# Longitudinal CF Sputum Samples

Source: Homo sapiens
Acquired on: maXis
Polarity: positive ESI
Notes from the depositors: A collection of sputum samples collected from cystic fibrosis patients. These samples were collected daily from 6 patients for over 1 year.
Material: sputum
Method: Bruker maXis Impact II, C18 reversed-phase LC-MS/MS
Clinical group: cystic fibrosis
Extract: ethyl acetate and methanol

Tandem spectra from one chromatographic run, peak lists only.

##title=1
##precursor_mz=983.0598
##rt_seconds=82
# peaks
313.1245 ... 692
457.0033 ... 606
481.2329 ... 644
503.2147 ... 779
530.0164 ... 827
551.2883 ... 1029
571.2858 ... 827
590.2482 ... 961
617.5403 ... 856
639.4782 ... 625
657.0518 ... 769
669.2819 ... 923
687.2043 ... 923
704.5017 ... 635
740.6987 ... 625
747.3271 ... 654
747.6552 ... 731
801.6450 ... 884
829.0507 ... 1327
921.1944 ... 654
922.0125 ... 9999
922.1628 ... 817
923.0042 ... 1778
923.1160 ... 548
924.0009 ... 635

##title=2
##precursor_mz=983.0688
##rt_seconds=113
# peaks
137.0105 ... 700
227.0867 ... 682
351.2263 ... 542
405.2059 ... 551
562.6910 ... 542
569.9837 ... 775
583.8291 ... 906
658.8167 ... 691
662.3407 ... 1242
718.0507 ... 569
732.6957 ... 532
736.8675 ... 626
804.7311 ... 551
828.9689 ... 784
834.9951 ... 700
853.4531 ... 924
859.8773 ... 644
922.0122 ... 9999
923.0138 ... 2595

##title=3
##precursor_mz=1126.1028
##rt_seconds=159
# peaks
118.0781 ... 843
188.0717 ... 7245
189.0716 ... 2407
205.0138 ... 568
205.0966 ... 9999
206.0995 ... 2795
295.1226 ... 627
352.1428 ... 593
389.1870 ... 662
411.1800 ... 817
456.2070 ... 602
473.1936 ... 619
487.3632 ... 610
525.2167 ... 602
606.2054 ... 679
689.2045 ... 576
710.2180 ... 886
750.6075 ... 765
838.4085 ... 576
886.1078 ... 757
915.2125 ... 980
922.0213 ... 4487
922.0845 ... 585
923.0101 ... 636
943.9780 ... 619
973.8084 ... 585
984.4089 ... 576
1031.6776 ... 688

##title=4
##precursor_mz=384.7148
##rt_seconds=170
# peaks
110.0670 ... 2055
118.0908 ... 1495
120.0817 ... 1783
121.0957 ... 1172
129.1017 ... 4597
136.0737 ... 1902
147.1140 ... 1687
155.0805 ... 2284
173.0938 ... 1252
181.0605 ... 1223
183.1490 ... 3413
197.0875 ... 1113
211.1423 ... 4855
213.0800 ... 1274
226.1573 ... 2654
228.1245 ... 1105
240.1328 ... 3249
243.1336 ... 1194
244.1651 ... 9999
245.1644 ... 1289
280.1364 ... 1473
285.1755 ... 1267
285.6926 ... 2123
296.1612 ... 1356
325.1833 ... 2439
341.1811 ... 2778
358.2068 ... 2617
365.7318 ... 1113

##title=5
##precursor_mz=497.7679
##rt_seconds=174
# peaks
110.0717 ... 4299
120.0809 ... 2170
129.1039 ... 9999
185.0914 ... 2070
197.1270 ... 2680
201.1170 ... 1770
215.1008 ... 2571
229.1554 ... 4489
230.1190 ... 3759
235.1024 ... 2639
240.1367 ... 5039
243.1320 ... 5439
256.1278 ... 1880
260.1917 ... 2110
267.1029 ... 1780
279.1318 ... 2380
293.1117 ... 1810
297.1189 ... 2060
312.1216 ... 1999
351.1675 ... 2430
365.1981 ... 2090
366.2047 ... 2929
369.1728 ... 7001
378.2504 ... 1810
387.1915 ... 1949
410.2051 ... 1860
493.2862 ... 3269
497.7661 ... 3130

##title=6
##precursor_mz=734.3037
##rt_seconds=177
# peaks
129.1028 ... 9999
185.0952 ... 1102
213.0833 ... 1509
215.1376 ... 1219
216.0982 ... 1102
217.0836 ... 1462
226.1187 ... 3679
227.1179 ... 1187
229.1609 ... 1030
244.0880 ... 984
244.1289 ... 8725
245.1297 ... 1554
253.0949 ... 1180
254.1482 ... 1213
259.0861 ... 1515
344.1331 ... 1049
362.1383 ... 6674
373.1703 ... 2394
400.1754 ... 1252
470.2209 ... 984
500.2808 ... 1016
529.2575 ... 1088
585.2637 ... 1121
663.3632 ... 1003
732.3403 ... 1003
732.3768 ... 1383
732.4279 ... 1305
734.3065 ... 9921

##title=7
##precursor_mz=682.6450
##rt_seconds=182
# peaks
129.1003 ... 1185
198.0818 ... 1055
203.1059 ... 1412
226.1220 ... 1113
229.1229 ... 1178
229.1514 ... 2265
230.1157 ... 1113
244.1312 ... 1094
281.1249 ... 1159
323.1692 ... 1224
338.1596 ... 1250
357.1779 ... 1758
405.1828 ... 1308
407.1511 ... 1230
456.2025 ... 1459
466.2513 ... 1445
482.1995 ... 1243
501.1949 ... 1159
534.2073 ... 1146
638.3066 ... 1315
644.2974 ... 2903
666.2942 ... 1322
679.3333 ... 1400
679.3912 ... 1243
679.8698 ... 1067
680.2775 ... 1459
680.3587 ... 2064
682.6443 ... 9999

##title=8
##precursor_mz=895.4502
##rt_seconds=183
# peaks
120.0782 ... 486
203.1055 ... 830
226.1181 ... 687
229.1563 ... 435
244.1278 ... 895
330.1665 ... 418
410.1890 ... 418
413.2390 ... 738
440.1812 ... 486
445.1624 ... 429
466.1914 ... 463
467.2222 ... 470
483.2264 ... 527
484.2293 ... 466
552.2921 ... 657
553.2339 ... 429
581.2911 ... 439
609.2846 ... 480
650.3008 ... 425
665.3607 ... 606
693.3557 ... 2815
694.3671 ... 976
712.3444 ... 456
717.8957 ... 425
790.3880 ... 422
892.4553 ... 456
893.3849 ... 585
895.4479 ... 9999

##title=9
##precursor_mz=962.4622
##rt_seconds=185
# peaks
203.1048 ... 2581
331.1623 ... 948
410.1914 ... 754
416.2173 ... 737
487.2065 ... 640
501.1829 ... 948
517.3169 ... 657
525.2224 ... 686
528.3170 ... 686
572.2946 ... 1177
626.1631 ... 668
629.3800 ... 748
644.2906 ... 925
647.3664 ... 663
664.3575 ... 645
664.6213 ... 845
764.8943 ... 663
788.3694 ... 657
829.3660 ... 1153
836.4107 ... 708
861.4284 ... 897
861.8833 ... 868
878.3250 ... 1108
958.5349 ... 851
959.4387 ... 845
960.4670 ... 1502
960.5256 ... 1490
962.4623 ... 9999

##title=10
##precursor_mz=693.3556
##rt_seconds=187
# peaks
115.0882 ... 580
136.0752 ... 1232
155.0798 ... 799
181.0946 ... 569
201.1238 ... 886
203.1016 ... 440
215.1374 ... 1444
219.1333 ... 995
226.1229 ... 437
244.0922 ... 506
256.1267 ... 1560
258.1425 ... 529
268.1292 ... 483
276.1496 ... 555
278.1491 ... 806
304.1301 ... 797
321.1553 ... 1512
355.1966 ... 2016
356.2097 ... 459
373.2065 ... 9999
374.2102 ... 1424
417.1756 ... 412
435.1894 ... 1327
436.1921 ... 366
437.1895 ... 367
506.2265 ... 369
690.3564 ... 406
693.3593 ... 892

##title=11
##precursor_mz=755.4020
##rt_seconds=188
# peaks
200.0967 ... 1361
214.1185 ... 1484
230.1128 ... 9394
257.1219 ... 1083
297.1565 ... 1053
313.1862 ... 1121
314.1436 ... 2212
325.1504 ... 1632
327.2013 ... 2658
343.1951 ... 5087
385.2157 ... 1804
396.1862 ... 1584
398.1670 ... 1872
398.2426 ... 3044
399.2297 ... 1855
413.2136 ... 4355
414.2152 ... 1296
415.2632 ... 1745
427.2278 ... 1169
438.2315 ... 1717
481.2770 ... 1427
498.2179 ... 1155
498.3051 ... 4345
509.2761 ... 1736
515.2480 ... 6157
526.2963 ... 9999
527.2992 ... 1941
755.3994 ... 4704

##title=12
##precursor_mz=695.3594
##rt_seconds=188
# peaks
110.0679 ... 716
136.0753 ... 661
201.1224 ... 704
215.1373 ... 2925
216.0992 ... 629
226.1194 ... 953
243.1349 ... 701
253.1168 ... 651
278.1490 ... 1338
300.1341 ... 908
321.1559 ... 1056
355.2004 ... 1385
356.1991 ... 844
358.1726 ... 661
373.2083 ... 9218
374.2092 ... 2654
407.1891 ... 3864
437.1919 ... 722
445.2371 ... 637
453.2330 ... 834
481.2147 ... 1691
482.2229 ... 762
558.2902 ... 722
588.7937 ... 839
687.3583 ... 643
692.3435 ... 1439
693.3453 ... 2357
695.3580 ... 9999

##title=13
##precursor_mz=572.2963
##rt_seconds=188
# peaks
86.0944 ... 1014
132.1017 ... 1105
136.0760 ... 806
201.1222 ... 1271
203.1008 ... 2164
215.1399 ... 876
229.1193 ... 938
229.1539 ... 9999
230.1113 ... 860
230.1565 ... 1535
231.0968 ... 2320
243.1413 ... 772
244.0924 ... 845
245.0755 ... 884
313.1902 ... 894
329.1818 ... 814
343.1589 ... 977
344.1438 ... 936
345.1387 ... 951
358.1976 ... 790
416.1873 ... 1315
441.1956 ... 930
442.2270 ... 1193
455.7086 ... 899
456.2076 ... 1221
464.7200 ... 1203
507.2649 ... 1200
572.2891 ... 961

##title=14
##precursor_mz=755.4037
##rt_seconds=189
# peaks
200.1021 ... 1454
214.1189 ... 1603
229.1540 ... 1028
230.1130 ... 8544
231.1144 ... 939
285.1525 ... 1137
325.1509 ... 1781
327.2005 ... 1711
342.1760 ... 1377
343.1971 ... 6044
344.2052 ... 901
370.2473 ... 905
385.2238 ... 1104
396.1893 ... 983
398.1625 ... 1185
398.2383 ... 2008
413.2143 ... 3305
427.2322 ... 1202
438.2336 ... 2761
455.2552 ... 944
481.2728 ... 939
498.3041 ... 4502
508.2861 ... 1203
509.2618 ... 1990
515.2455 ... 2929
526.2972 ... 9999
527.3029 ... 2422
755.4025 ... 8017

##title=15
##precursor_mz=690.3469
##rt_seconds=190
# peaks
157.0978 ... 668
157.1339 ... 875
185.0919 ... 1878
185.1256 ... 2702
189.0879 ... 915
190.0530 ... 698
201.1228 ... 739
215.1374 ... 917
217.0821 ... 774
227.1044 ... 686
229.1538 ... 826
233.0938 ... 698
243.1368 ... 838
251.1050 ... 3784
256.1274 ... 944
256.1637 ... 960
268.1272 ... 2103
286.1367 ... 1697
338.1397 ... 926
357.1773 ... 925
399.1653 ... 1074
417.1827 ... 1096
435.1880 ... 9999
436.1899 ... 1692
444.2782 ... 986
506.2276 ... 2676
688.3643 ... 984
690.3461 ... 2553

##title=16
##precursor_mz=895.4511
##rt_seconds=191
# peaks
203.1002 ... 855
229.1538 ... 528
244.1335 ... 521
263.1351 ... 309
275.1257 ... 325
277.1313 ... 404
300.1455 ... 363
325.1859 ... 442
369.1865 ... 388
413.2414 ... 569
466.1954 ... 323
483.2145 ... 1324
484.2116 ... 420
498.2967 ... 332
500.2219 ... 321
533.2635 ... 370
588.2778 ... 397
652.3439 ... 323
665.3605 ... 911
666.3615 ... 507
676.3221 ... 386
693.3495 ... 3418
694.3649 ... 1048
695.3618 ... 325
876.9562 ... 328
878.4348 ... 335
892.4496 ... 402
895.4532 ... 9999

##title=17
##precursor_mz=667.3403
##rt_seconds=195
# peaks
110.0709 ... 354
129.1028 ... 768
133.0614 ... 339
136.0772 ... 316
185.0910 ... 413
197.1281 ... 327
200.1361 ... 421
201.1216 ... 314
213.0853 ... 1159
215.1371 ... 870
228.1444 ... 334
229.1165 ... 325
229.1585 ... 613
230.1125 ... 9999
230.1622 ... 344
231.1154 ... 653
242.1143 ... 339
263.1396 ... 609
283.1351 ... 314
297.1545 ... 3320
298.1534 ... 943
325.1508 ... 2824
326.1576 ... 298
343.1961 ... 529
387.1813 ... 339
410.2435 ... 298
438.2370 ... 792
665.3638 ... 304

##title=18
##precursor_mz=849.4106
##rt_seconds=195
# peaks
110.0702 ... 194
129.1034 ... 178
229.1542 ... 273
230.1137 ... 192
235.1182 ... 242
314.1260 ... 265
327.1294 ... 166
329.1728 ... 189
348.1656 ... 920
349.1730 ... 249
371.1520 ... 252
458.3032 ... 161
484.2372 ... 168
498.2930 ... 241
502.2505 ... 2002
503.2484 ... 472
560.2512 ... 688
561.2540 ... 226
619.2854 ... 171
639.3055 ... 215
661.2933 ... 446
718.3103 ... 371
736.3265 ... 158
808.0002 ... 298
831.3995 ... 315
847.4274 ... 267
847.4662 ... 235
849.4111 ... 9999

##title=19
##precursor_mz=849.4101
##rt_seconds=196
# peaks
182.0806 ... 168
187.1104 ... 206
229.1513 ... 339
230.1183 ... 232
233.1592 ... 166
337.1595 ... 175
348.1682 ... 679
349.1668 ... 363
373.1760 ... 159
502.2478 ... 2159
503.2469 ... 413
506.2743 ... 172
551.2785 ... 159
560.2452 ... 545
561.2572 ... 210
639.3036 ... 390
640.3121 ... 158
661.3034 ... 297
662.3007 ... 253
718.3130 ... 235
807.9928 ... 431
831.3966 ... 479
834.3738 ... 162
845.3939 ... 180
846.5035 ... 296
847.4115 ... 197
847.4587 ... 279
849.4089 ... 9999

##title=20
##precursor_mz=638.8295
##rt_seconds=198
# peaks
115.0891 ... 2976
187.1053 ... 3503
213.1546 ... 2590
215.1376 ... 9999
217.1173 ... 3239
229.1539 ... 5844
243.1344 ... 4426
245.1267 ... 2636
279.0918 ... 3127
339.2002 ... 3852
342.1987 ... 3693
354.1745 ... 2878
365.1838 ... 3081
382.2095 ... 8246
383.1951 ... 4963
400.2189 ... 5288
414.2368 ... 6367
453.2471 ... 2749
464.2475 ... 3459
465.2059 ... 2424
481.2791 ... 4772
482.2665 ... 2900
517.7657 ... 4245
526.2960 ... 4743
630.8329 ... 2402
636.3613 ... 3571
637.2937 ... 3217
638.8245 ... 7265

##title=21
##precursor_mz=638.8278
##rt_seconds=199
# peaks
115.0883 ... 1528
120.0788 ... 1470
187.1077 ... 2536
203.1011 ... 1744
212.1398 ... 1466
215.1385 ... 4189
217.1181 ... 1216
226.1182 ... 2063
230.1123 ... 2132
243.1337 ... 1466
362.2051 ... 1422
382.2090 ... 2961
383.2042 ... 1803
400.2197 ... 2993
413.2153 ... 1265
414.2325 ... 9999
415.2357 ... 1645
436.2517 ... 1437
464.2448 ... 1503
481.2756 ... 1440
505.2586 ... 1341
526.3004 ... 1341
564.2378 ... 1224
570.3234 ... 1305
630.3116 ... 1283
636.3413 ... 2602
637.2897 ... 1246
638.8240 ... 1711

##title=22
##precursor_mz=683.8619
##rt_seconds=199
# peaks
129.1020 ... 740
201.1169 ... 429
215.1370 ... 514
217.0815 ... 512
217.1149 ... 783
229.1520 ... 1891
230.1553 ... 396
233.1508 ... 707
286.1753 ... 633
294.1432 ... 408
358.1707 ... 400
369.1726 ... 632
387.2208 ... 694
440.2137 ... 461
470.2920 ... 928
472.2397 ... 440
483.2141 ... 694
543.2650 ... 432
559.3097 ... 544
570.3002 ... 400
618.3019 ... 484
670.3854 ... 412
674.3746 ... 1468
675.3589 ... 939
681.3492 ... 742
681.3972 ... 821
682.3061 ... 1182
683.8613 ... 9999

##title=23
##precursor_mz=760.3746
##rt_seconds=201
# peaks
155.0822 ... 1539
201.1194 ... 3171
215.1093 ... 2112
229.1169 ... 3340
229.1526 ... 1835
247.1272 ... 1687
268.1638 ... 2037
273.1537 ... 4262
284.1606 ... 1500
286.1476 ... 1648
287.0955 ... 1583
300.1530 ... 4519
353.1816 ... 2156
356.1980 ... 1421
357.1749 ... 1706
372.2250 ... 2037
415.2552 ... 4885
416.2573 ... 1776
454.2256 ... 2571
469.2355 ... 1998
497.2301 ... 1479
514.2624 ... 2442
515.2509 ... 2210
568.3032 ... 1953
629.2848 ... 2846
717.3572 ... 5058
743.3453 ... 2131
760.3669 ... 9999

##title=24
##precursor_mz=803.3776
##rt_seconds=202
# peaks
185.0922 ... 1861
242.1142 ... 1941
245.0755 ... 2247
280.1653 ... 1872
298.1776 ... 1850
311.1337 ... 3386
327.2000 ... 2184
355.1967 ... 2719
371.1197 ... 2196
415.2531 ... 9999
416.2595 ... 2136
424.2155 ... 4260
442.2276 ... 2304
472.2762 ... 4287
486.1780 ... 1841
555.2039 ... 5497
556.2012 ... 1953
559.3074 ... 3139
573.2142 ... 3532
640.2898 ... 2639
650.2779 ... 2697
658.3013 ... 2369
668.2856 ... 8554
669.2900 ... 3391
686.2968 ... 6367
687.3011 ... 2890
785.3642 ... 1882
803.3793 ... 7685

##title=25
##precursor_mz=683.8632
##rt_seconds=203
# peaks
129.1001 ... 534
215.1388 ... 790
229.1521 ... 1817
230.1140 ... 700
230.1553 ... 601
286.1747 ... 793
343.1989 ... 466
353.2159 ... 575
405.1382 ... 489
427.2639 ... 474
448.7758 ... 499
455.2206 ... 1012
458.2405 ... 472
467.2567 ... 593
470.2970 ... 2905
471.3022 ... 745
483.2197 ... 1783
543.2780 ... 657
565.3299 ... 544
566.3223 ... 548
580.2761 ... 550
653.3417 ... 483
674.3755 ... 1848
675.3533 ... 785
681.3036 ... 692
681.3421 ... 868
682.3197 ... 712
683.8643 ... 9999

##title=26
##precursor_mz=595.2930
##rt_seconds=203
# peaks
110.0709 ... 2214
129.1026 ... 2536
136.0747 ... 1576
183.1494 ... 1819
187.1052 ... 2208
187.1456 ... 6576
211.1439 ... 3618
215.1384 ... 2226
229.1511 ... 1953
243.1356 ... 3042
258.1118 ... 1582
263.1411 ... 2481
284.1967 ... 1564
352.1967 ... 6913
353.2123 ... 1564
369.2234 ... 1831
397.2079 ... 5317
462.2103 ... 1831
463.1808 ... 1684
466.7641 ... 1527
486.2545 ... 6362
523.5815 ... 3918
523.9131 ... 1922
537.2666 ... 1660
577.2575 ... 1515
588.2947 ... 1606
593.3195 ... 1855
595.2918 ... 9999

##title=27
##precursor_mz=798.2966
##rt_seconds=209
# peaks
150.0600 ... 1503
201.1226 ... 992
215.1355 ... 1450
229.1561 ... 1784
235.1061 ... 9999
236.1078 ... 1683
240.0957 ... 3027
258.1084 ... 3657
261.0892 ... 1490
263.1035 ... 5761
277.1152 ... 1095
279.1028 ... 1299
369.1476 ... 1262
371.1382 ... 972
389.1447 ... 2190
392.1443 ... 3925
393.1462 ... 976
407.1608 ... 2578
409.1656 ... 1953
410.1799 ... 1030
520.2018 ... 2768
521.2022 ... 1957
557.2943 ... 972
580.2869 ... 972
649.2434 ... 3933
650.2437 ... 1760
796.4310 ... 1568
798.2992 ... 2075

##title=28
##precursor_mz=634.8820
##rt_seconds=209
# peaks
129.0997 ... 1014
132.1028 ... 869
185.1644 ... 882
186.1195 ... 1500
201.1225 ... 2524
213.1586 ... 1222
215.1391 ... 1036
229.1199 ... 2004
243.1350 ... 1406
279.1382 ... 731
280.1288 ... 1250
285.1912 ... 1394
306.1412 ... 953
342.2028 ... 1246
343.1585 ... 850
357.1735 ... 2334
370.2809 ... 1055
398.2773 ... 2160
406.1913 ... 767
408.1829 ... 1327
471.2172 ... 1185
472.2044 ... 1168
502.2206 ... 1313
505.2571 ... 919
631.3305 ... 949
632.3368 ... 2224
633.3268 ... 2235
634.8803 ... 9999

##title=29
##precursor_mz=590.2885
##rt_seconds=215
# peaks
120.0814 ... 1301
136.0757 ... 9369
137.0784 ... 1322
165.0543 ... 1737
182.0805 ... 9149
193.0969 ... 4047
201.1237 ... 2629
215.1344 ... 1656
217.0835 ... 1748
229.1147 ... 3198
229.1524 ... 3750
231.0978 ... 1396
239.1025 ... 9999
240.1076 ... 2585
243.1357 ... 1450
263.1387 ... 2724
293.1116 ... 3723
322.1496 ... 1616
340.1618 ... 1656
346.1180 ... 1781
368.1436 ... 1788
421.2162 ... 2964
439.2305 ... 3991
458.2268 ... 1937
471.2357 ... 1758
531.2041 ... 1950
588.2991 ... 1643
588.3329 ... 1727

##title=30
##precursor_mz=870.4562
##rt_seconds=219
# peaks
215.1364 ... 656
229.1538 ... 637
243.1358 ... 623
287.1262 ... 705
398.1646 ... 2192
400.1737 ... 696
480.2053 ... 630
497.2367 ... 3249
511.2487 ... 673
529.2645 ... 562
610.3156 ... 1153
611.3096 ... 867
612.3057 ... 807
622.2836 ... 1052
624.2778 ... 771
628.3289 ... 9745
629.3284 ... 4140
630.3405 ... 702
640.2921 ... 2507
641.2982 ... 896
711.3636 ... 601
721.3528 ... 962
722.3503 ... 598
739.3610 ... 3313
740.3666 ... 1540
741.3680 ... 572
852.4525 ... 632
870.4570 ... 9999

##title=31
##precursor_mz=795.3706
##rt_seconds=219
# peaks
169.0975 ... 2907
187.1113 ... 1262
188.1019 ... 1389
201.1244 ... 1832
203.1027 ... 1299
215.1398 ... 2553
229.1535 ... 2142
230.0803 ... 1656
230.1576 ... 1256
233.1264 ... 1225
269.1179 ... 1238
300.1354 ... 3010
304.1331 ... 1389
314.1704 ... 1669
367.1565 ... 1244
384.1916 ... 1936
419.1554 ... 2683
435.2036 ... 1620
439.2274 ... 2190
463.2034 ... 1766
471.2593 ... 1808
497.2198 ... 1717
515.2297 ... 2361
518.2274 ... 1766
580.2799 ... 9999
581.2807 ... 3979
617.2842 ... 1565
795.3802 ... 1972

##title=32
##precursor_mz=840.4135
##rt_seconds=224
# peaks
197.1268 ... 1522
201.1235 ... 725
203.1048 ... 896
211.1470 ... 614
215.1397 ... 980
226.1191 ... 669
229.1555 ... 1649
239.1045 ... 685
255.1505 ... 704
293.1113 ... 1639
310.2098 ... 995
311.2195 ... 762
350.1338 ... 688
371.2228 ... 617
374.2086 ... 1144
473.2721 ... 1975
473.3131 ... 698
481.2108 ... 632
503.2555 ... 666
514.2441 ... 707
531.2076 ... 803
602.3185 ... 942
603.3188 ... 701
659.3566 ... 623
662.2822 ... 927
742.3452 ... 821
838.4621 ... 812
840.4101 ... 9999

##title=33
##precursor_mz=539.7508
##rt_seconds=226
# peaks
86.0973 ... 1299
104.0508 ... 1639
110.0716 ... 1355
120.0788 ... 4538
129.1018 ... 2199
136.0745 ... 5341
159.0902 ... 1505
183.1478 ... 2710
187.1082 ... 2519
188.0691 ... 9999
189.0733 ... 1792
201.1231 ... 5429
205.0953 ... 3408
215.1016 ... 1511
215.1377 ... 5390
229.1195 ... 1944
229.1529 ... 1415
233.1124 ... 4416
235.1160 ... 1553
243.1344 ... 6264
244.1346 ... 1598
263.1382 ... 3745
277.1175 ... 1709
295.1644 ... 8100
296.1693 ... 1625
304.0933 ... 1911
345.1703 ... 2055
444.2467 ... 2184

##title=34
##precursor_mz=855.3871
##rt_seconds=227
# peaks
226.1145 ... 1562
229.1182 ... 871
229.1547 ... 1103
239.1024 ... 1794
293.1126 ... 1577
341.1798 ... 1205
350.1356 ... 3081
368.1460 ... 2961
376.2216 ... 1006
503.2013 ... 1402
503.2652 ... 1151
531.2030 ... 2563
626.3578 ... 929
630.2817 ... 876
671.8097 ... 1040
736.3366 ... 2883
737.3474 ... 1113
741.3412 ... 8075
742.3538 ... 4392
764.8455 ... 1446
765.3580 ... 1113
846.3773 ... 1171
847.3909 ... 842
852.4482 ... 1654
853.4402 ... 2690
853.4940 ... 1601
853.7951 ... 924
855.3907 ... 9999

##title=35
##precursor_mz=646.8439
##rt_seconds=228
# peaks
86.0976 ... 5000
136.0737 ... 5112
146.1176 ... 2571
182.0807 ... 7519
200.1030 ... 1977
201.1212 ... 4563
215.1376 ... 8383
216.1435 ... 1919
217.0817 ... 2414
226.1205 ... 1815
229.1173 ... 1852
229.1542 ... 2467
235.1066 ... 1777
243.1362 ... 3689
263.1368 ... 1919
274.1100 ... 1977
283.1288 ... 9999
357.1727 ... 1784
428.2549 ... 2199
456.2465 ... 4318
518.3007 ... 1866
556.3136 ... 3044
638.3337 ... 1888
643.3691 ... 1830
644.3383 ... 2259
644.4000 ... 2134
645.3424 ... 1992
646.8480 ... 5629

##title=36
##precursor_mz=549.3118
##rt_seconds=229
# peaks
86.0945 ... 3684
120.0791 ... 3423
132.1011 ... 3095
136.0749 ... 4094
159.0781 ... 2934
185.1261 ... 2607
185.1626 ... 2666
187.0710 ... 4504
201.1225 ... 5585
203.1368 ... 3174
215.1382 ... 3923
229.1196 ... 3962
229.1538 ... 6611
263.1371 ... 7919
286.1376 ... 2802
369.1755 ... 9999
370.1802 ... 2373
414.2389 ... 2915
448.2439 ... 5410
448.7509 ... 3193
481.3131 ... 3884
483.7665 ... 3227
509.3022 ... 7446
527.3140 ... 6205
528.3221 ... 4672
546.2970 ... 5414
547.3100 ... 4001
549.3167 ... 3091

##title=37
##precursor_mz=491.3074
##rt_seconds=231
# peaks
84.0464 ... 2727
86.0962 ... 3906
120.0815 ... 4594
129.1006 ... 3305
136.0767 ... 2644
155.0787 ... 2763
159.0946 ... 1970
187.1413 ... 1650
188.0688 ... 3676
197.1275 ... 2534
200.1374 ... 1745
201.1221 ... 5454
203.1376 ... 7758
215.1383 ... 2988
229.1176 ... 5209
229.1528 ... 2252
245.1833 ... 2588
256.1306 ... 3166
263.1091 ... 1678
263.1384 ... 9999
284.1223 ... 8944
355.2756 ... 1698
366.2485 ... 1808
369.2114 ... 1736
383.2764 ... 3596
397.2094 ... 2171
468.3650 ... 6689
486.2542 ... 3208

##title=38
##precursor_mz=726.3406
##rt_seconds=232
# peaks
86.0980 ... 388
102.0568 ... 441
129.1006 ... 903
185.1637 ... 408
229.1527 ... 1400
247.1070 ... 468
263.1349 ... 564
294.1808 ... 799
316.1110 ... 399
355.1576 ... 566
357.1515 ... 802
377.1398 ... 681
471.1991 ... 444
477.2186 ... 441
500.2677 ... 601
542.2336 ... 975
543.2405 ... 392
558.2377 ... 517
622.2972 ... 473
680.2659 ... 399
698.2769 ... 373
717.3531 ... 377
723.3592 ... 1161
723.3995 ... 490
724.3257 ... 555
724.3664 ... 809
724.4210 ... 615
726.3405 ... 9999

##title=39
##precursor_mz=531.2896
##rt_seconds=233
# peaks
86.0975 ... 401
110.0726 ... 360
120.0800 ... 2553
136.0731 ... 351
159.0905 ... 614
166.0832 ... 350
173.1282 ... 410
187.1422 ... 1153
189.0938 ... 390
201.1228 ... 643
215.1377 ... 9999
216.1414 ... 551
217.0818 ... 1112
229.1180 ... 569
229.1544 ... 711
231.1667 ... 371
263.1327 ... 453
272.1649 ... 329
286.1391 ... 711
300.1556 ... 518
313.1517 ... 543
318.1820 ... 340
362.2053 ... 658
364.1524 ... 341
402.2143 ... 381
424.2261 ... 363
424.7253 ... 342
531.2861 ... 693

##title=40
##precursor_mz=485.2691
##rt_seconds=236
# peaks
86.0947 ... 5419
102.0557 ... 2012
110.0694 ... 1456
120.0791 ... 4201
129.1011 ... 7284
136.0764 ... 6694
137.0785 ... 1373
143.1166 ... 1820
166.0847 ... 2478
197.1285 ... 4162
199.1814 ... 1871
215.1373 ... 8075
216.1395 ... 1769
225.1236 ... 3225
227.1725 ... 2075
239.1021 ... 1992
242.1516 ... 2138
242.1821 ... 1545
243.1330 ... 9999
244.1314 ... 2549
245.0797 ... 1405
245.1849 ... 7177
249.1600 ... 2280
299.1685 ... 1698
327.2082 ... 1437
355.2372 ... 2312
356.2137 ... 3217
374.2237 ... 1456

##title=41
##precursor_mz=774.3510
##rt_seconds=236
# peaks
86.0967 ... 962
158.0436 ... 1334
203.0661 ... 680
215.1396 ... 525
227.1042 ... 856
229.1565 ... 608
231.0606 ... 2610
273.0702 ... 2425
274.1768 ... 430
326.1703 ... 1112
344.1447 ... 527
360.1034 ... 785
370.0908 ... 703
388.0972 ... 9999
389.1020 ... 1127
455.1741 ... 624
473.1865 ... 3913
474.1873 ... 1114
501.1815 ... 7880
502.1837 ... 2190
503.1863 ... 703
542.3159 ... 975
554.2784 ... 450
572.2200 ... 7074
573.2226 ... 2152
574.2300 ... 496
643.2574 ... 1572
644.2544 ... 431

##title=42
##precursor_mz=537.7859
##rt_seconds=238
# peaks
86.0964 ... 418
120.0827 ... 493
147.1140 ... 440
156.1013 ... 375
173.1275 ... 409
183.1157 ... 357
188.0677 ... 383
201.1221 ... 9999
202.1241 ... 1306
215.1393 ... 693
217.1379 ... 344
229.1177 ... 2324
229.1516 ... 440
263.1383 ... 1200
274.1025 ... 501
293.1174 ... 351
297.1516 ... 538
312.1546 ... 328
314.1679 ... 526
325.1465 ... 367
331.2308 ... 1102
423.7271 ... 541
442.2604 ... 338
460.2744 ... 594
486.2146 ... 454
516.2346 ... 366
528.7801 ... 868
529.2808 ... 626

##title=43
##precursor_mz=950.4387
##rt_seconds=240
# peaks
279.1698 ... 408
427.2479 ... 657
429.2747 ... 361
473.2314 ... 751
563.3295 ... 556
614.3348 ... 484
729.3982 ... 770
730.3930 ... 445
820.4139 ... 410
843.1259 ... 3838
843.3720 ... 8578
843.6241 ... 9999
843.8781 ... 7231
844.1236 ... 6298
844.3752 ... 3488
844.6272 ... 1506
844.8724 ... 1129
845.1351 ... 519
845.3693 ... 425
861.1468 ... 525
861.6399 ... 373
862.1373 ... 371
871.8741 ... 419
872.1445 ... 421
872.6519 ... 468
947.3965 ... 390
947.4563 ... 829
948.4628 ... 763

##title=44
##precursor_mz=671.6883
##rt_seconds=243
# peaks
120.0803 ... 733
136.0772 ... 647
159.0920 ... 510
166.0899 ... 341
212.1409 ... 410
215.1380 ... 581
227.0998 ... 354
229.1539 ... 576
263.1382 ... 9999
264.1411 ... 1600
279.0995 ... 721
318.1314 ... 407
323.1700 ... 1428
340.1849 ... 397
408.1614 ... 370
431.2107 ... 529
439.2519 ... 510
457.2625 ... 1760
458.2688 ... 974
485.2931 ... 352
509.2077 ... 442
544.2955 ... 470
552.3381 ... 412
585.3025 ... 720
586.3031 ... 427
669.3079 ... 458
669.4163 ... 474
669.5027 ... 593

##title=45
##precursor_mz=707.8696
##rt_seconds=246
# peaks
86.0961 ... 1846
185.0933 ... 1103
201.1247 ... 1221
215.1410 ... 2263
231.1714 ... 4917
243.1368 ... 1193
263.1342 ... 1344
284.1945 ... 1415
295.1698 ... 2291
298.1747 ... 2001
413.2376 ... 4792
414.2386 ... 1411
415.2545 ... 9999
416.2603 ... 3325
549.2950 ... 1210
562.3308 ... 1710
576.3004 ... 2302
583.7807 ... 5019
584.2822 ... 3164
592.7844 ... 1692
593.3021 ... 1559
626.3214 ... 1501
640.3244 ... 3230
640.8272 ... 3427
698.8657 ... 1113
705.3572 ... 1189
706.3484 ... 1849
707.8679 ... 8178

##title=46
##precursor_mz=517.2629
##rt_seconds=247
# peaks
86.0980 ... 1825
120.0790 ... 2983
129.1011 ... 1225
132.1031 ... 3645
136.0746 ... 1407
143.1157 ... 2181
159.0905 ... 1088
187.0896 ... 1468
197.1285 ... 1136
199.1801 ... 1152
213.0907 ... 1587
215.1377 ... 9999
231.1680 ... 2029
233.1496 ... 3921
235.1163 ... 1858
240.1314 ... 1091
258.1593 ... 1102
270.1090 ... 1394
279.1697 ... 1099
284.1973 ... 2624
287.1387 ... 1863
288.1345 ... 1142
293.1110 ... 3464
328.2221 ... 1096
385.2407 ... 1567
398.1696 ... 3557
406.1926 ... 1378
498.3238 ... 1533

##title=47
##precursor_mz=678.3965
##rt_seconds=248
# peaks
129.1038 ... 2571
136.0750 ... 2715
159.0871 ... 1571
187.0862 ... 1621
199.1789 ... 1503
215.1405 ... 2149
229.1211 ... 2445
229.1530 ... 4738
246.1832 ... 1904
263.1378 ... 6762
279.1634 ... 1427
300.1767 ... 1489
366.1266 ... 1734
510.2961 ... 1710
558.7706 ... 1477
559.2681 ... 1590
591.3826 ... 2086
597.3896 ... 7607
597.8855 ... 2942
598.8940 ... 1640
674.6908 ... 1459
674.9012 ... 1546
675.3110 ... 4575
675.3736 ... 2250
675.5033 ... 3569
675.7004 ... 1401
676.3860 ... 5629
678.3972 ... 9999

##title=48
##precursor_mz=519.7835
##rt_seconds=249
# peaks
86.0970 ... 2214
120.0803 ... 6191
127.0853 ... 2612
132.1011 ... 1920
136.0767 ... 1822
143.1194 ... 1741
159.0948 ... 2203
166.0846 ... 2507
171.1114 ... 3418
188.1456 ... 2149
213.0853 ... 1648
215.1364 ... 9999
216.1421 ... 1975
217.1381 ... 1463
233.1508 ... 6122
234.1494 ... 2029
235.1163 ... 2824
242.1502 ... 2563
243.1341 ... 4689
258.1590 ... 2263
263.1415 ... 2795
277.1165 ... 1709
279.1688 ... 4211
286.1566 ... 1871
293.1130 ... 2568
328.2253 ... 1763
385.2419 ... 2019
386.2446 ... 2389

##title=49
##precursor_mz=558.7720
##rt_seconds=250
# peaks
86.0969 ... 2077
120.0812 ... 4650
157.1331 ... 3266
159.0919 ... 3698
185.1276 ... 5444
185.1605 ... 1426
201.1208 ... 2395
215.1384 ... 2406
229.1166 ... 1443
229.1533 ... 6210
242.1443 ... 1711
243.1324 ... 3159
245.1871 ... 1899
262.1212 ... 1297
288.1310 ... 1410
313.1812 ... 1254
314.1699 ... 5556
315.1707 ... 2234
316.1498 ... 1534
318.1828 ... 1523
427.2488 ... 2379
470.2673 ... 1249
473.7155 ... 1716
486.2349 ... 1626
493.2181 ... 1356
509.2361 ... 4704
553.9794 ... 1361
558.7672 ... 9999

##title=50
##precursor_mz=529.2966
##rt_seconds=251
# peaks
102.0536 ... 4323
120.0816 ... 5048
129.0994 ... 5615
132.1009 ... 3859
143.1203 ... 2588
184.0756 ... 2961
186.1246 ... 5712
201.1217 ... 4914
202.0823 ... 5366
215.1360 ... 9999
217.0806 ... 3115
226.1160 ... 4060
228.1307 ... 3933
229.1542 ... 5097
230.0761 ... 8183
233.1473 ... 6528
243.1425 ... 5620
263.1374 ... 4113
272.1725 ... 2651
282.0728 ... 5039
284.1926 ... 4196
325.0671 ... 3396
359.1157 ... 2624
374.1147 ... 4360
386.2375 ... 3696
398.2755 ... 3669
499.3203 ... 2971
517.3351 ... 7338

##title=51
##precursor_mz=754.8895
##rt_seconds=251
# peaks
120.0813 ... 1979
136.0755 ... 1937
150.0596 ... 1521
229.1569 ... 6855
230.1559 ... 1479
263.1370 ... 1531
279.1679 ... 2541
295.1644 ... 1813
360.1508 ... 1489
360.1906 ... 1781
415.2043 ... 1583
460.2200 ... 3791
477.2243 ... 2208
500.2643 ... 1562
511.3249 ... 1677
528.2625 ... 3520
528.2970 ... 1999
529.2767 ... 1615
551.2642 ... 2146
556.3224 ... 1969
581.2662 ... 2020
607.8183 ... 1500
641.3481 ... 1864
673.4211 ... 1730
751.8776 ... 1625
752.3838 ... 3405
753.3707 ... 3125
754.8951 ... 9999
